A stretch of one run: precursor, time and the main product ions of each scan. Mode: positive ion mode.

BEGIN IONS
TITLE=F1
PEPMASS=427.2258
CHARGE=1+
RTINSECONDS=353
123.041 50
137.057 12
179.104 61
181.083 53
183.062 39
195.100 21
197.078 23
223.093 43
235.130 16
237.109 19
255.120 100
295.151 65
369.186 10
427.232 98
END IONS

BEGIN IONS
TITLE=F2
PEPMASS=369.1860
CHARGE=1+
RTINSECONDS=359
95.878 5
123.041 47
137.057 16
139.073 6
165.053 6
179.067 6
181.083 22
183.063 20
183.927 5
197.079 6
237.109 96
255.120 21
311.147 6
369.187 100
END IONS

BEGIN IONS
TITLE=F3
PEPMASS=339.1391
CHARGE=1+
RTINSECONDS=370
137.057 65
209.078 100
265.105 5
339.140 11
END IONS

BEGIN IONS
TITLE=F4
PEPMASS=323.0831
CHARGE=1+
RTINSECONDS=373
60.074 1
77.990 1
165.089 1
175.111 1
177.089 1
179.106 2
209.079 3
235.130 6
238.267 1
263.047 3
263.126 3
265.104 12
305.136 2
323.083 100
END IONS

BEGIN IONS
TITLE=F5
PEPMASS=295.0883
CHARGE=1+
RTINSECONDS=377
65.950 9
123.041 10
131.895 9
181.083 18
195.100 24
205.784 8
207.872 9
220.178 10
235.130 14
235.740 9
237.109 95
253.880 41
277.140 15
295.088 100
END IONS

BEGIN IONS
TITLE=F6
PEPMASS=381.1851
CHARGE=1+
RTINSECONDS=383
123.041 10
158.890 6
177.088 17
179.104 8
209.078 32
223.092 9
233.150 11
251.089 11
293.172 8
321.166 23
323.144 10
335.181 6
363.173 7
381.186 100
END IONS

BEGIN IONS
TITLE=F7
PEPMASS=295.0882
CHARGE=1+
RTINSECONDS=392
61.897 5
111.134 6
123.041 23
149.061 6
169.886 7
174.128 12
179.105 12
182.838 10
223.095 15
235.132 6
237.109 48
238.738 6
253.881 24
295.088 100
END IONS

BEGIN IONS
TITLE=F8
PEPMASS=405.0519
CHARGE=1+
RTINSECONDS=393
55.039 5
97.879 7
144.844 5
205.192 5
252.840 5
345.169 10
405.052 100
END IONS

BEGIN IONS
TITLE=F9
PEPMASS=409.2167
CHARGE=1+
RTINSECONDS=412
121.100 8
123.042 9
123.080 19
127.055 8
177.088 9
181.082 10
193.082 6
195.099 11
237.109 35
335.181 14
349.158 8
349.197 42
351.178 28
409.218 100
END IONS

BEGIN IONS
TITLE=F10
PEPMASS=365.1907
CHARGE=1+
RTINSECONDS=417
123.041 6
150.937 4
163.073 3
193.083 20
216.952 3
235.129 3
247.129 3
251.087 13
251.125 8
277.177 4
305.173 19
307.150 17
347.118 7
365.193 100
END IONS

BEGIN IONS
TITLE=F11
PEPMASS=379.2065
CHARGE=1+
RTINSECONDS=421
111.005 6
181.083 4
193.083 14
249.108 5
273.181 9
291.193 59
299.197 4
317.207 12
319.151 4
321.166 4
321.202 4
333.204 5
361.199 18
379.207 100
END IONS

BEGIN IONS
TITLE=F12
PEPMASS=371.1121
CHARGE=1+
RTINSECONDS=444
153.058 5
218.995 13
225.057 4
243.067 100
261.078 40
266.084 15
275.060 8
279.091 5
327.127 7
335.095 14
353.104 38
371.116 39
END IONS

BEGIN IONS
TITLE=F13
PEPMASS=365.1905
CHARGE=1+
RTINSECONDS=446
121.100 3
123.041 6
177.088 6
179.103 15
186.862 3
193.083 39
207.098 7
212.009 3
223.093 11
251.125 5
287.158 5
305.171 34
307.151 7
365.191 100
END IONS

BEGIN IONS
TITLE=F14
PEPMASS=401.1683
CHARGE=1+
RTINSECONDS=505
175.015 10
227.046 10
231.078 15
289.046 34
345.109 100
END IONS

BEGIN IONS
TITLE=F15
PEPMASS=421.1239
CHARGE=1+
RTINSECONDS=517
128.983 18
193.084 25
219.775 18
268.282 18
277.142 28
333.238 29
359.257 26
361.195 68
363.176 26
363.249 52
393.101 100
398.108 66
403.243 27
416.119 45
END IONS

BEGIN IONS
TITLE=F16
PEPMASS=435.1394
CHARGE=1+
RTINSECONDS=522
124.871 5
207.135 6
302.999 6
361.236 7
375.250 10
377.229 11
389.107 21
394.107 14
407.117 51
412.123 100
430.134 82
END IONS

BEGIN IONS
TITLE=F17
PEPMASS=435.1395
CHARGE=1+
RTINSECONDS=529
351.070 8
369.081 12
375.249 5
377.227 5
389.106 31
394.111 11
407.117 100
412.123 100
430.133 75
435.139 10
END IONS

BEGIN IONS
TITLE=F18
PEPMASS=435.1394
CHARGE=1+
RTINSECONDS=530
263.162 10
277.176 4
351.070 8
361.236 5
369.081 11
375.250 7
389.107 33
394.112 9
407.118 100
412.123 81
430.134 68
435.136 11
END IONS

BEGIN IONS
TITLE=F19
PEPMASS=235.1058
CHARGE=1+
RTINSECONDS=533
111.053 22
151.039 54
152.042 3
235.106 100
END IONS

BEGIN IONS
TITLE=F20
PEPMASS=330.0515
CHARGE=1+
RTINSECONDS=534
289.024 5
307.036 100
308.038 7
325.046 96
326.049 7
330.051 19
END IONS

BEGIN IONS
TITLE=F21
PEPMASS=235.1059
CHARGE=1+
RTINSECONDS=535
111.053 17
151.039 45
235.106 100
END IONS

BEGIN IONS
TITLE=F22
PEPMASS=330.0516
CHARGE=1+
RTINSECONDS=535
307.035 63
325.046 100
330.051 15
END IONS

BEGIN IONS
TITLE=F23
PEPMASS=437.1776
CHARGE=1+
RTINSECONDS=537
218.060 8
219.067 14
232.075 19
233.083 26
246.090 9
274.122 7
313.039 5
334.167 16
391.105 9
396.111 9
408.121 5
409.117 45
414.123 57
432.134 100
END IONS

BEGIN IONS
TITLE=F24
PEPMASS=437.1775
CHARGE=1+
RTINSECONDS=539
218.060 17
219.068 41
232.075 35
233.083 9
274.123 9
311.025 7
353.071 7
371.083 7
391.106 15
396.114 7
408.121 11
409.116 69
414.122 56
432.134 100
END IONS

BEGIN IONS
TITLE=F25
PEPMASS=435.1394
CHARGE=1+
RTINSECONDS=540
263.161 5
351.071 4
369.081 10
389.107 24
394.110 7
407.118 100
412.123 62
430.133 48
435.141 7
END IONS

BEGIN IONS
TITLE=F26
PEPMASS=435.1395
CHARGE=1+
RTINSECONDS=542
369.081 15
389.107 31
407.118 100
412.123 29
430.134 18
END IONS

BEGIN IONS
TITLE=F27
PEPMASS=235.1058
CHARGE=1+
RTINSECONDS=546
111.053 17
151.039 44
235.105 100
END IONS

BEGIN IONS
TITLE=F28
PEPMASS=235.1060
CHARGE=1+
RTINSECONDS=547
111.053 16
151.039 44
235.106 100
END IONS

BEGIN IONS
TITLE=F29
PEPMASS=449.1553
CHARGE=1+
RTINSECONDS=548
123.040 6
193.082 6
277.176 8
313.019 6
383.092 8
389.226 8
389.266 6
391.242 8
403.122 15
408.127 15
421.133 72
426.138 96
444.149 100
449.150 9
END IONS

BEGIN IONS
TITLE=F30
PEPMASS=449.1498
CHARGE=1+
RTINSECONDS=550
177.089 5
193.084 5
277.140 5
347.289 5
361.270 6
365.087 7
383.097 11
389.229 7
403.123 25
408.124 12
421.133 100
426.139 99
444.149 96
449.152 12
END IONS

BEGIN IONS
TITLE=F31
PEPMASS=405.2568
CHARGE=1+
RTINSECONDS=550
294.296 2
317.211 4
317.245 49
343.261 14
345.241 3
347.255 11
359.257 3
387.250 27
405.261 100
END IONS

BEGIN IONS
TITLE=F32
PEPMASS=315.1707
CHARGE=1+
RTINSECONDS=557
114.961 5
153.102 4
154.108 53
155.112 5
170.085 95
171.089 9
186.165 4
315.171 100
END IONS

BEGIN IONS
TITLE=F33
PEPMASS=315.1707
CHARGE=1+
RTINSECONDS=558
114.961 4
153.102 4
154.108 45
155.112 3
170.086 84
171.089 6
186.165 4
315.171 100
END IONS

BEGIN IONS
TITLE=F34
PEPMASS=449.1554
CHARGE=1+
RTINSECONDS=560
383.096 12
403.122 27
408.126 13
421.133 95
426.138 100
444.149 77
449.154 15
END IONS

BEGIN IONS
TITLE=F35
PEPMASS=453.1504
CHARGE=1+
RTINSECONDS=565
220.055 34
221.062 26
234.071 60
235.078 32
248.086 36
290.133 20
301.020 19
313.020 41
341.050 16
355.065 29
369.084 22
425.131 93
430.136 28
448.146 100
END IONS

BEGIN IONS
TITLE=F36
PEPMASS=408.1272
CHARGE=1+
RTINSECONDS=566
281.098 5
283.114 8
363.072 7
365.087 10
367.100 9
379.088 9
381.081 20
383.097 97
385.111 8
393.103 8
401.108 19
403.123 100
406.113 8
408.129 8
END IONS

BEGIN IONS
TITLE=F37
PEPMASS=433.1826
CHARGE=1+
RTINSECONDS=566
77.068 12
102.888 12
272.085 12
273.840 12
301.272 18
319.187 33
333.204 18
345.276 96
371.290 40
373.233 25
405.161 68
413.046 12
415.277 100
423.171 56
END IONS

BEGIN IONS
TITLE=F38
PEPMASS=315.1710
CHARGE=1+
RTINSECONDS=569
153.102 3
154.108 31
170.086 64
186.165 3
315.171 100
END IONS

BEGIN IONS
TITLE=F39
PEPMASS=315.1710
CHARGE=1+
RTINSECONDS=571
114.961 3
153.102 3
154.108 34
170.085 62
186.164 3
297.333 3
315.170 100
END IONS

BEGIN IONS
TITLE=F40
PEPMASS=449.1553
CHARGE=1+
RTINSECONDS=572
383.097 14
385.111 4
403.123 39
421.134 100
426.139 14
444.150 8
END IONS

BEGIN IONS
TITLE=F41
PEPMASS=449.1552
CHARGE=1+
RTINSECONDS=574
367.099 4
383.097 15
385.110 4
403.123 38
421.133 100
426.139 14
444.149 9
END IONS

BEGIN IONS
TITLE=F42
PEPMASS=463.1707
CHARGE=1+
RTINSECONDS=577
299.002 6
379.095 5
397.112 18
399.128 4
403.280 4
405.295 8
417.138 23
422.144 13
433.203 4
435.149 100
440.154 74
458.165 78
463.166 12
END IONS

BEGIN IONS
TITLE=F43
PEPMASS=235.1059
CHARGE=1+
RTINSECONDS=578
111.053 16
151.039 48
235.106 100
END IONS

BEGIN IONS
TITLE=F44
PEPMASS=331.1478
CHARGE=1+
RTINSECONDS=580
114.961 11
170.085 100
181.086 7
202.142 23
331.148 76
END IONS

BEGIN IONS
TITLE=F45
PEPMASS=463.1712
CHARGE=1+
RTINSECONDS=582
397.112 13
417.138 25
422.142 8
435.149 100
440.154 62
458.165 55
463.169 11
END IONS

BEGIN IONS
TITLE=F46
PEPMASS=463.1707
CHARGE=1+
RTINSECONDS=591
397.112 9
417.138 25
422.142 9
435.150 100
436.152 8
440.155 71
441.157 6
458.165 53
459.168 6
463.172 11
END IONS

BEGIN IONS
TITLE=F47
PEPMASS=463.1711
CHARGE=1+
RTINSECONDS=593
397.112 12
417.138 25
422.143 6
435.149 100
440.154 44
458.165 35
463.173 6
END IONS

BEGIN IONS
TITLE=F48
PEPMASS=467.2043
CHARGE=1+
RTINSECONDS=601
198.964 37
242.954 29
311.089 49
355.079 100
467.204 100
END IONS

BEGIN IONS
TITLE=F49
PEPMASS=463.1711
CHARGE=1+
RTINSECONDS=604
381.115 6
397.112 16
399.126 10
417.138 53
435.149 100
440.154 9
458.165 6
END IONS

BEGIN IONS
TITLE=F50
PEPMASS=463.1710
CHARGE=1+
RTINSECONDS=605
381.115 6
397.113 17
399.127 10
417.139 53
435.149 100
440.155 10
458.165 5
END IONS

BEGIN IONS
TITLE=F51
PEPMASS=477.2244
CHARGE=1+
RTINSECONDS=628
245.063 9
279.062 41
327.179 14
357.187 9
387.198 14
389.171 12
411.131 10
417.207 25
431.153 17
447.220 30
449.164 91
454.170 47
472.181 42
477.228 100
END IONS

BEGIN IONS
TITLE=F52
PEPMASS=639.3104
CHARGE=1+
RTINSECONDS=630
337.023 13
338.026 13
339.027 10
393.084 14
394.089 24
395.090 22
470.120 7
471.121 9
526.183 27
527.185 62
582.246 27
583.247 100
639.308 8
END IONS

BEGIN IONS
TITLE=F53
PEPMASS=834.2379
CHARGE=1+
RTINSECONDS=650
91.057 30
167.055 58
225.043 28
239.094 80
241.092 23
285.009 20
299.061 100
300.062 36
301.059 41
355.069 70
356.070 39
357.067 48
359.027 39
361.025 28
END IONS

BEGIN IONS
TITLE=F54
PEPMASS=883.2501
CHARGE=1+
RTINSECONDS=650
75.081 59
80.948 61
86.916 61
169.093 62
169.817 63
234.766 60
339.986 73
365.043 66
376.783 67
503.149 68
615.437 100
805.851 67
END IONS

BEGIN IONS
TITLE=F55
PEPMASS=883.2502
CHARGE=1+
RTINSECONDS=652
64.050 95
95.103 87
127.072 94
185.023 100
266.134 88
267.284 94
377.919 100
END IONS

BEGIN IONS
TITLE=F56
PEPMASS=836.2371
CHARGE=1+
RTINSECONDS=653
91.057 37
167.055 70
225.043 33
239.095 90
240.095 45
241.092 49
299.061 90
300.061 57
301.059 100
355.069 61
356.070 57
357.067 92
358.067 38
361.026 58
END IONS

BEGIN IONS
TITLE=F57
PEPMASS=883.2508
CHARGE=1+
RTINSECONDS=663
70.954 72
76.073 73
80.875 70
111.992 74
125.878 71
136.132 72
229.933 76
265.227 71
291.958 100
294.786 69
335.822 77
393.481 84
444.666 70
707.525 72
END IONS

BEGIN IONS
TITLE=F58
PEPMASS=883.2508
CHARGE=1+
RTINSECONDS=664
58.065 86
115.105 90
217.028 88
327.716 93
446.842 95
564.411 92
605.184 93
620.358 100
660.124 99
732.354 92
END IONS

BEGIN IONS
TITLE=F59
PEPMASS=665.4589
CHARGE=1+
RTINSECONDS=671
439.204 6
440.206 21
441.208 23
495.265 16
496.268 75
497.272 100
552.329 14
553.334 32
END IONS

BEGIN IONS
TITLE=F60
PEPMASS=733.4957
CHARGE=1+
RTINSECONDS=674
69.044 100
70.042 5
70.048 19
147.090 4
496.262 5
551.020 5
END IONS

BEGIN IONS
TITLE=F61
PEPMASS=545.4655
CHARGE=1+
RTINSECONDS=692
111.005 1
123.041 1
208.131 1
457.437 15
483.454 5
487.409 1
513.437 3
527.442 17
545.463 100
END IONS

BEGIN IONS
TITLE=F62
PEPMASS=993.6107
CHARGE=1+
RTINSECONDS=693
201.112 3
313.236 8
401.216 3
481.275 16
482.277 3
535.321 15
536.326 5
554.889 2
681.380 12
682.376 3
735.417 2
736.423 3
881.466 3
993.609 100
END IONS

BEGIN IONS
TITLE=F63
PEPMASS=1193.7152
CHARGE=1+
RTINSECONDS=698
69.958 6
149.850 6
201.113 12
313.238 18
347.326 6
481.275 15
535.322 14
580.087 6
667.506 6
681.383 20
735.419 13
736.150 5
825.094 7
1193.712 100
END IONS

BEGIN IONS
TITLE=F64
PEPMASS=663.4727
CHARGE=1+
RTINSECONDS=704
195.098 12
209.153 26
231.135 5
405.225 7
406.228 15
407.230 14
439.205 17
477.393 9
489.354 8
490.357 22
491.361 28
495.265 88
551.328 100
607.390 55
END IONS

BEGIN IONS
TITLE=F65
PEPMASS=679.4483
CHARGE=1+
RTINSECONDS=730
493.249 33
495.265 19
511.256 8
549.312 100
551.325 7
605.374 49
661.431 6
679.451 7
END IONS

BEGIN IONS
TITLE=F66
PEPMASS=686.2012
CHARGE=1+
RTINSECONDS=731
61.898 36
64.028 30
123.949 34
152.019 31
171.828 31
239.094 75
299.060 38
338.217 34
359.025 75
360.027 100
413.679 55
422.048 35
444.674 32
548.641 35
END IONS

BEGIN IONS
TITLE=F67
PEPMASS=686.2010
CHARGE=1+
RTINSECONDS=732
51.938 35
52.917 26
77.934 28
86.964 33
120.940 35
122.146 30
181.155 32
259.284 36
266.963 33
359.029 100
360.028 92
432.795 36
501.577 34
562.739 31
END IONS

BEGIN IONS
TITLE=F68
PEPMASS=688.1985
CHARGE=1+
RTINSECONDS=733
91.057 40
167.055 29
225.043 17
227.039 15
239.095 30
240.096 14
241.092 30
301.059 22
357.067 33
359.028 34
360.028 37
361.026 100
362.026 41
363.024 57
END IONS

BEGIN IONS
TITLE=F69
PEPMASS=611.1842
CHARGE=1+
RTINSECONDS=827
91.057 33
167.055 26
239.095 51
240.095 27
285.009 21
286.010 15
299.061 35
300.062 31
303.021 14
355.069 63
356.070 100
373.081 12
374.080 16
419.994 18
END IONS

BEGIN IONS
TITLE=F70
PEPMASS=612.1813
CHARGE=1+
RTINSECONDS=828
91.057 40
167.055 28
239.095 53
240.096 17
241.091 22
285.010 17
287.008 15
299.061 35
301.059 29
355.069 52
356.070 32
357.067 100
375.078 16
420.993 19
END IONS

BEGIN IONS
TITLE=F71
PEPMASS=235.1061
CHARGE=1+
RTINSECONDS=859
111.053 18
113.963 3
131.974 5
151.039 49
224.927 3
229.926 3
235.106 100
END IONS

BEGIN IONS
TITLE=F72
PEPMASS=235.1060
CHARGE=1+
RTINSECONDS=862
111.053 18
113.963 3
131.974 4
151.039 48
224.926 2
229.927 3
235.105 100
END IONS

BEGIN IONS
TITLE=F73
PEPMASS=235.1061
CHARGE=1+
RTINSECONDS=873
111.053 15
113.964 2
131.974 3
151.039 46
229.928 3
235.106 100
END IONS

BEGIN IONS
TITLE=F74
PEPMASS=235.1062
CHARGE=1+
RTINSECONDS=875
111.053 18
113.963 2
131.974 3
151.039 49
229.927 3
235.106 100
END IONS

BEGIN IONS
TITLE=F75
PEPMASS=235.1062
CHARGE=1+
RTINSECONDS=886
111.053 16
131.974 2
151.039 48
229.927 3
235.106 100
END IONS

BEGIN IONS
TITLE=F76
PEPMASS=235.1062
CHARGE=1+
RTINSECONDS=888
111.053 17
131.974 3
151.039 46
229.927 2
235.106 100
END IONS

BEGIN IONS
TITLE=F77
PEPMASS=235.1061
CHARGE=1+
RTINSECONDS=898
111.053 18
113.963 2
131.974 2
151.039 45
229.927 3
235.106 100
END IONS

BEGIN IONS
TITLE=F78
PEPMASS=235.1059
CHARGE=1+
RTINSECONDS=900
111.053 15
151.039 45
235.105 100
END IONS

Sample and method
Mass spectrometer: LTQ Orbitrap Elite
Sample: method: LC-MS/MS positive mode, LTQ Orbitrap Elite; run type: blank
Project: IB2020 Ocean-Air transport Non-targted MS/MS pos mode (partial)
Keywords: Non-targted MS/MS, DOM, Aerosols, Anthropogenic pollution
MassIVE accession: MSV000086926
